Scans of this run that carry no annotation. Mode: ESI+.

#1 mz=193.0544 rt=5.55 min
91.054	20
116.964	12
117.036	16
118.031	26
128.953	10
129.056	22
133.042	18
135.042	23
146.026	18
150.031	48
152.031	24
153.072	20
155.083	15
160.013	21
161.036	99
162.061	17
168.053	22
170.043	100
178.025	76
179.046	19
180.087	13
185.057	44

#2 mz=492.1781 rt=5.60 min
205.053	3
229.087	6
251.066	23
252.070	4
261.115	4
264.100	100
265.101	16
269.080	7
270.058	2
282.107	19
283.115	3
305.132	4
489.225	5
490.227	4

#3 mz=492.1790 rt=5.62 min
251.067	8
252.074	3
258.072	2
264.100	87
265.104	11
282.111	16
283.116	5
286.075	2
329.193	3
373.179	8
374.187	3
401.246	10
402.248	3
445.236	15
446.239	6
489.133	4
489.170	5
489.226	100
490.230	47

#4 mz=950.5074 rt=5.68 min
221.131	12
231.933	9
272.058	11
275.179	13
279.178	16
285.162	10
336.201	9
359.237	23
377.248	17
403.231	14
410.142	9
435.218	10
446.244	10
467.203	9
467.243	32
468.242	14
484.270	100
485.270	36
486.270	18
489.227	83
490.221	9
506.215	10

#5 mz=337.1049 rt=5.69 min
80.949	3
110.963	3
120.079	3
124.987	3
127.112	3
197.081	3
215.137	4
223.059	4
232.079	3
233.155	3
234.088	3
256.100	3
265.114	4
267.083	3
269.084	3
274.087	3
283.015	2
307.075	2
310.081	4
312.743	5
331.157	4
337.107	100

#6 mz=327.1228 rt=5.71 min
83.049	45
172.077	7
185.056	5
199.071	5
200.072	11
227.067	12
228.067	18
241.068	6
242.083	25
243.093	7
245.080	10
252.068	5
256.060	14
268.029	7
268.061	14
269.064	4
270.076	100
271.079	30
283.137	4
285.114	5
287.049	4
300.126	4

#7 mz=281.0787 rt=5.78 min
180.071	1
181.090	2
194.101	1
196.117	2
224.107	1
266.150	2
281.078	100

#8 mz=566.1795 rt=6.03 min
133.070	4
140.064	3
199.997	3
251.067	22
252.074	4
279.069	3
286.018	3
290.052	4
316.090	3
316.119	7
323.095	5
334.171	4
337.103	24
338.101	100
339.106	20
339.265	3
340.104	3
356.113	5
379.124	3
408.216	3
437.093	3
482.148	3

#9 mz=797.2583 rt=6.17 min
281.027	3
281.079	100
282.082	14
299.089	27
300.093	4
322.107	3
416.125	5
536.163	6
536.659	2
537.162	2
539.169	26
540.171	9

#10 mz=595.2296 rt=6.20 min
229.093	2
259.099	2
281.078	3
322.102	3
337.105	49
337.142	100
338.063	3
338.107	7
338.144	18
339.148	3
535.224	2

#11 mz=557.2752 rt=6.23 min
95.012	15
95.049	18
133.067	19
159.082	12
161.059	48
163.076	12
183.115	14
205.050	11
229.119	11
231.145	12
297.109	29
331.158	11
373.184	12
374.183	12
391.187	16
392.196	17
393.196	16
437.197	100
438.198	53
455.202	14
539.262	68
540.264	28

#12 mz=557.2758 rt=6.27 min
161.062	14
181.089	13
187.071	11
229.095	14
280.134	61
281.086	19
286.120	63
297.114	100
298.120	18
357.193	10
393.201	11
437.197	27
438.186	11
452.134	18
482.179	25
519.199	29
520.963	10
539.261	24
554.118	13
554.199	15
554.233	18
555.205	14

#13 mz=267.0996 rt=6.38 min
85.063	6
97.995	6
115.996	11
124.013	9
139.019	6
165.126	5
170.039	7
175.037	8
205.047	6
224.102	10
233.079	6
247.096	6
255.018	5
257.085	26
258.048	6
258.091	19
259.104	4
261.004	6
267.097	100

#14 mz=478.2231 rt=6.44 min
129.071	4
157.064	6
158.074	7
173.097	16
175.039	18
176.038	5
184.090	19
187.038	9
187.112	5
199.113	87
200.119	10
203.072	74
204.075	13
217.122	100
218.128	16
231.102	21
232.108	6
245.081	18
251.069	45
252.074	5
269.079	11
275.130	4

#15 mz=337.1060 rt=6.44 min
161.133	3
185.023	3
231.100	4
233.122	4
237.061	3
249.044	3
255.051	2
265.862	3
267.088	7
275.006	3
276.774	2
283.898	4
293.040	2
295.730	3
298.070	2
310.073	18
311.080	3
319.127	4
329.067	3
334.995	4
335.176	4
337.104	100

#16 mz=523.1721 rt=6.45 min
236.150	2
242.101	2
243.098	6
259.094	2
265.085	26
266.086	5
281.079	100
282.083	11
282.152	3
283.090	4
284.088	2
284.164	2
287.089	3
299.087	20
300.091	4
322.102	4
333.043	2
392.134	3
399.110	5
401.130	2
408.109	2
503.165	2

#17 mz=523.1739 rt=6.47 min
185.068	2
208.112	2
241.083	2
243.102	4
264.081	2
265.086	30
266.088	7
267.097	5
281.031	3
281.079	100
282.049	2
282.085	20
282.152	3
283.096	9
284.104	3
289.091	2
299.089	15
300.093	2
392.133	5
399.128	5
504.674	3

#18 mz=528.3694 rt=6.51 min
145.104	10
181.131	9
195.106	10
196.864	10
215.140	9
228.056	9
229.083	21
259.099	15
262.080	12
267.110	12
268.073	9
273.165	10
279.150	9
285.056	12
287.079	29
288.086	65
382.251	10
427.068	10
510.341	12
513.146	9
526.201	9
528.371	100

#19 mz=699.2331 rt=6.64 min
134.973	4
229.084	5
294.077	7
324.125	50
325.128	9
346.105	59
347.110	16
348.102	7
348.127	4
354.140	15
376.063	6
376.115	100
377.120	33
378.124	9
382.169	6
387.131	6
398.090	4
457.159	6
580.319	4
642.186	5
671.163	6
686.124	5

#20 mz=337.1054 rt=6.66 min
90.969	4
96.001	2
107.034	3
142.076	2
147.071	3
186.055	2
199.147	2
229.094	5
230.095	2
267.046	3
284.055	3
291.110	4
292.060	3
308.096	6
310.068	6
310.119	4
317.977	2
322.108	3
331.032	4
335.189	2
335.218	3
337.102	100

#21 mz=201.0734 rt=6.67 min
88.060	13
109.064	15
115.058	16
128.954	10
139.078	10
158.963	11
160.051	11
172.049	12
173.065	13
175.038	10
178.033	17
178.059	100
185.057	9
185.090	10
186.024	17
187.063	73
189.977	12
191.105	10
192.075	14
192.148	11
198.068	14
201.072	67

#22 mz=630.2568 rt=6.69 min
229.086	4
233.029	3
245.116	3
282.103	21
282.296	3
282.330	4
291.109	47
394.141	3
395.086	5
395.152	100
395.652	36
396.153	20
397.141	3
404.157	14
404.659	10
406.665	5
507.194	3
508.203	70
508.705	52
509.207	11
509.706	4
528.708	4

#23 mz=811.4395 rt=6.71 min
245.121	4
257.072	4
259.101	9
264.120	4
266.147	4
395.266	5
413.270	6
414.271	3
423.176	4
507.258	3
507.304	23
508.314	12
536.738	4
567.196	3
567.330	100
568.293	7
568.334	40
569.331	7
579.238	7
579.271	5
580.264	4
722.564	3

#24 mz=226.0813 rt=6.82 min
117.067	12
131.045	8
142.963	7
147.044	10
155.089	17
159.047	17
173.059	9
175.038	100
181.027	13
185.063	8
186.028	7
187.040	26
187.076	9
194.070	11
201.054	17
203.065	16
211.027	9
212.071	26
213.052	31
214.062	35
215.081	11
223.061	7

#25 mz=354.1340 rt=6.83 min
131.049	10
131.088	4
257.075	6
264.146	5
278.079	5
284.057	15
285.060	6
296.054	6
298.070	10
307.104	4
324.083	11
332.119	13
333.122	6
338.112	5
339.115	14
341.125	36
342.123	7
349.063	5
350.135	6
352.101	7
352.192	4
354.131	100

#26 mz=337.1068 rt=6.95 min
151.052	6
166.051	5
177.040	7
185.058	5
195.055	12
203.098	7
212.065	6
234.091	7
254.092	5
257.065	5
291.118	8
296.085	6
301.194	9
305.121	6
307.117	10
309.157	5
310.076	17
312.939	6
321.029	5
335.128	13
335.171	6
337.104	100

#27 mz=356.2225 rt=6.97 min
92.902	3
105.047	4
121.066	6
135.043	100
136.048	10
141.021	3
177.043	11
178.084	4
179.086	4
194.081	26
195.054	12
218.074	7
245.126	4
247.040	4
281.071	3
298.062	5
305.094	4
322.085	4
324.087	6
331.053	5
354.134	40
356.225	72

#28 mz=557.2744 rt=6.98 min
161.059	19
169.103	9
171.118	5
209.138	7
266.152	5
272.057	15
274.071	9
331.172	6
335.160	6
351.158	5
353.176	19
361.138	9
379.163	6
393.206	12
394.208	6
395.186	15
411.216	6
437.194	8
455.205	24
456.210	6
555.212	11
557.273	100

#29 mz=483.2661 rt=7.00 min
130.066	4
157.090	4
158.062	10
182.097	8
196.119	5
200.107	100
201.110	14
203.075	3
212.108	4
229.032	4
236.140	3
244.061	10
245.080	3
251.069	5
253.075	3
259.095	12
268.170	7
272.055	10
273.065	3
275.087	5
350.902	3
483.271	9

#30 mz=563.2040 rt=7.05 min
175.042	4
251.071	37
251.109	4
252.072	6
269.074	13
294.134	4
331.047	4
334.235	4
335.088	11
335.125	100
336.129	23
353.136	28
354.142	12
376.149	4
377.145	4
456.169	8
459.234	4
464.168	7
466.678	4
560.208	7
560.298	4
560.704	7

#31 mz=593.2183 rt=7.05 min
233.945	6
257.081	7
281.077	91
282.087	6
294.070	7
299.090	18
313.145	15
313.269	10
314.281	14
322.103	8
335.126	100
336.138	21
348.136	7
353.135	35
354.134	8
415.208	7
425.173	7
433.717	7
481.694	6
505.136	7
555.282	6
561.211	6

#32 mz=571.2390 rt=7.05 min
215.032	11
215.070	7
257.081	68
258.084	22
259.096	30
274.071	8
286.072	7
287.074	9
288.088	15
289.121	4
297.062	7
312.086	6
313.145	100
313.273	19
314.146	13
338.106	5
368.112	8
495.200	7
496.194	5
554.208	5
569.229	21
571.240	44

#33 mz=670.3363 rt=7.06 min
215.035	6
215.072	3
229.088	3
257.082	44
258.084	7
313.144	100
314.148	20
315.149	6
355.151	5
358.199	15
359.215	4
361.238	3

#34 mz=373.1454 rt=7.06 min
183.082	9
215.035	12
215.067	9
216.036	10
257.083	50
285.041	9
294.067	54
303.065	12
313.089	21
313.144	22
322.100	30
331.053	17
331.102	22
335.083	7
335.125	100
341.130	18
350.128	72
353.136	43
359.133	50
362.134	12
368.135	11
371.144	8

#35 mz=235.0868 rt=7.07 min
114.971	14
119.021	12
126.014	15
134.060	13
155.055	11
161.035	11
166.029	13
168.025	13
175.033	68
184.038	100
191.050	11
193.043	28
197.036	13
201.055	12
203.068	43
209.187	11
212.068	26
214.790	12
221.075	24
224.078	14
226.227	18
235.084	61

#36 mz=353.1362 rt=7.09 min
97.101	23
134.058	100
153.092	20
187.075	24
190.059	20
205.087	23
217.170	20
239.068	44
241.170	20
245.092	23
249.147	23
271.067	27
280.068	28
284.054	22
285.063	21
289.812	22
322.103	25
330.118	20
334.077	21
335.117	36
338.106	22
349.089	23

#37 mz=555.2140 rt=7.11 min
181.088	4
201.039	6
224.146	5
244.062	40
245.065	7
257.079	5
258.077	7
266.154	5
272.055	61
273.057	7
274.072	49
275.075	5
282.147	6
298.072	9
313.139	4
338.114	4
354.101	7
372.099	5
481.175	9
537.201	6
538.217	3
555.211	100

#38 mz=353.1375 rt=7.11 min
120.076	42
131.056	31
134.061	57
175.079	33
192.093	27
205.088	49
218.117	39
226.093	30
267.064	35
283.313	38
284.054	54
289.066	37
290.087	38
298.073	42
310.098	32
313.156	33
314.141	27
317.099	27
331.051	30
331.838	29
335.124	52
349.062	100

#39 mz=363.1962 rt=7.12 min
81.031	7
107.087	5
134.979	4
142.969	6
143.014	100
157.094	5
161.032	6
163.149	7
187.074	6
187.134	4
194.082	4
206.058	5
218.043	5
229.088	5
243.174	59
244.147	6
244.177	6
254.037	5
311.145	5
342.100	6
361.238	9
363.196	31

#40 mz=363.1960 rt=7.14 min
99.118	9
107.079	17
135.115	15
143.013	100
160.126	15
161.066	12
163.075	11
203.161	9
204.174	10
221.191	9
228.961	14
243.172	42
244.174	11
247.128	9
270.087	9
288.928	10
311.056	10
321.133	12
328.961	12
359.164	11
361.231	17
363.197	62

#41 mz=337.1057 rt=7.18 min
87.012	7
184.079	6
195.072	9
197.137	4
211.017	5
213.081	6
225.042	4
264.065	7
266.077	7
282.076	19
283.069	6
284.090	7
292.095	9
306.078	7
308.089	17
309.094	6
310.074	6
314.147	5
323.090	6
324.097	6
335.122	16
337.103	100

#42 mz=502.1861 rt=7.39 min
135.116	2
215.059	10
227.058	2
242.285	3
243.056	2
258.037	2
258.077	75
259.081	13
270.078	2
272.047	2
273.059	3
286.071	80
287.074	15
288.082	4
363.269	2
381.280	6
399.287	2
472.168	2
484.172	5
502.185	100

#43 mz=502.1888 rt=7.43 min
121.100	7
190.063	8
191.108	10
199.115	7
215.056	12
242.281	11
258.077	62
259.098	10
286.070	85
287.075	22
288.084	9
296.099	6
313.253	6
347.084	6
363.272	11
381.276	26
399.299	6
400.291	8
420.962	6
457.165	18
465.345	6
502.184	100

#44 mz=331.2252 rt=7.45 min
81.031	59
82.038	6
95.088	10
107.085	12
108.088	6
111.041	68
119.085	9
129.054	10
131.072	6
147.118	15
149.061	55
163.150	13
203.179	9
227.078	6
239.135	7
243.128	10
243.171	100
244.172	20
261.149	6
316.136	6
329.136	6
331.229	71

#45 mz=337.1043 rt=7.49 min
89.061	10
119.131	7
123.081	5
141.076	6
145.106	4
175.043	5
203.142	6
217.158	5
231.106	6
236.078	5
244.037	5
255.062	5
255.199	5
294.141	7
306.187	6
306.692	5
314.659	8
315.083	5
315.687	6
335.122	5
335.263	27
337.109	100

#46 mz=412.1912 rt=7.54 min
155.071	2
168.083	4
169.088	3
183.106	5
184.114	68
185.063	5
185.114	6
199.044	3
201.093	2
211.078	5
213.056	6
214.063	7
215.067	2
229.086	100
230.089	11

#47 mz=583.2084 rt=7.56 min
150.092	3
184.113	3
189.054	6
197.082	3
210.090	5
211.095	4
244.059	3
273.064	5
287.080	13
288.088	100
289.088	12
313.144	3
327.229	3
340.129	4
380.156	3
402.166	4
419.163	3
453.354	3
563.295	4
580.226	4
581.260	14
583.208	55

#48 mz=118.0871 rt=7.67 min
78.990	7
81.111	10
118.086	100

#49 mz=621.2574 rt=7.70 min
250.128	4
252.137	12
253.143	4
266.155	8
282.150	7
283.047	4
284.056	8
310.074	12
310.107	31
311.105	4
323.082	5
325.092	5
338.101	80
339.102	13
340.119	25
341.122	13
420.151	9
438.164	4
547.209	4
603.251	13
604.251	6
621.260	100

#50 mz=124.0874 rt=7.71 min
84.960	24
124.087	100

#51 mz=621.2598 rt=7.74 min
196.114	9
252.138	15
284.048	7
288.084	6
296.091	5
310.074	15
310.108	18
313.141	20
314.143	6
323.080	8
325.093	8
338.104	72
339.108	13
340.118	34
393.326	5
420.147	5
476.670	5
490.037	6
540.009	7
603.256	19
604.247	9
621.262	100

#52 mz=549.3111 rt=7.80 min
98.984	7
182.099	5
196.112	38
219.095	5
221.091	5
229.091	13
248.143	30
249.149	8
250.157	5
264.141	5
266.154	100
267.155	16
268.172	9
288.078	8
364.192	7
367.204	7
387.193	7
443.243	5
463.289	6
531.312	6
536.216	6
549.308	15

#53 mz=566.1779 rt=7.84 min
182.099	4
183.086	4
226.125	5
258.073	5
273.067	7
283.049	8
286.072	7
287.077	7
288.088	29
306.066	4
308.061	10
310.106	8
324.130	7
334.726	4
335.123	6
337.106	5
338.102	27
345.782	4
528.251	4
547.298	4
564.163	4
566.178	100

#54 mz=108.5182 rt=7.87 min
86.004	30
87.004	95
96.009	100
97.011	71
105.014	50

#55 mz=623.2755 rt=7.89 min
213.177	9
297.071	9
297.148	12
298.151	12
308.095	9
310.109	36
311.117	14
324.092	16
327.203	9
331.953	11
338.102	87
339.104	16
340.113	43
341.122	13
390.091	9
395.960	13
420.149	12
539.994	12
550.263	11
605.273	9
621.258	47
623.278	100

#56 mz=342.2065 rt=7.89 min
98.984	39
113.128	15
114.135	11
116.995	26
120.965	17
182.071	11
195.092	13
199.076	17
210.099	10
219.074	11
219.114	12
223.077	11
241.089	35
241.160	32
253.070	12
259.159	10
297.153	100
298.153	17
300.099	16
310.072	19
324.336	14
340.114	40

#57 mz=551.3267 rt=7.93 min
142.067	12
167.078	5
168.079	4
179.074	5
180.081	4
182.094	14
184.112	5
194.097	11
198.128	15
199.133	5
200.108	10
201.165	4
212.107	27
212.140	4
213.111	5
250.158	19
268.170	100
269.174	21
446.274	5
533.316	18
534.316	6
551.327	14

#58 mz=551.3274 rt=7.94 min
182.095	11
183.100	3
184.113	3
194.095	9
198.127	12
200.108	10
212.108	11
240.177	3
248.147	3
250.159	17
262.157	4
266.155	5
268.170	100
269.174	19
399.285	3
445.258	6
463.275	4
533.317	21
534.322	9
535.376	3
548.248	4
551.330	16

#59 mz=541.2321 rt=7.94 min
167.076	3
181.088	3
194.096	4
217.090	3
231.057	5
234.127	6
244.062	51
245.066	6
250.157	6
251.166	7
252.176	18
272.056	100
273.059	16
274.072	16
338.104	3
507.503	3
521.203	10
522.209	5
523.221	19
524.221	5
539.221	45
541.233	45

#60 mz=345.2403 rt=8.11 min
81.032	84
107.085	19
120.052	14
125.056	78
135.111	13
143.070	23
158.095	12
163.160	12
175.038	55
184.989	11
185.061	11
192.050	14
203.065	15
203.184	12
231.105	44
243.171	100
284.253	12
292.103	23
299.167	19
329.112	12
343.231	24
345.244	84

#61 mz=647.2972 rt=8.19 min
81.032	2
243.178	3
253.092	3
321.145	32
322.149	7
345.241	4
346.242	5
349.141	100
350.146	17

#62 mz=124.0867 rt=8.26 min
123.057	17
123.962	5
124.037	15
124.060	12
124.087	100

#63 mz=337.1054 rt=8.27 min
107.085	9
135.119	8
147.123	11
193.115	15
225.072	8
263.068	16
265.085	11
269.066	8
280.088	12
285.110	9
294.090	9
295.125	10
296.085	8
299.060	9
305.082	11
305.099	17
306.201	9
308.093	17
314.141	13
320.122	11
335.210	10
337.102	100

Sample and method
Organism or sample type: Citrus sinensis
MS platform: maXis 4G
Preparation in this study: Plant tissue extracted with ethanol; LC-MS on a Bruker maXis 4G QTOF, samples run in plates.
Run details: health: Unclassified; material: Roots; genotype: rootstock: Swingle; hlb disease rating: 2.5; strain: Valencia
Project: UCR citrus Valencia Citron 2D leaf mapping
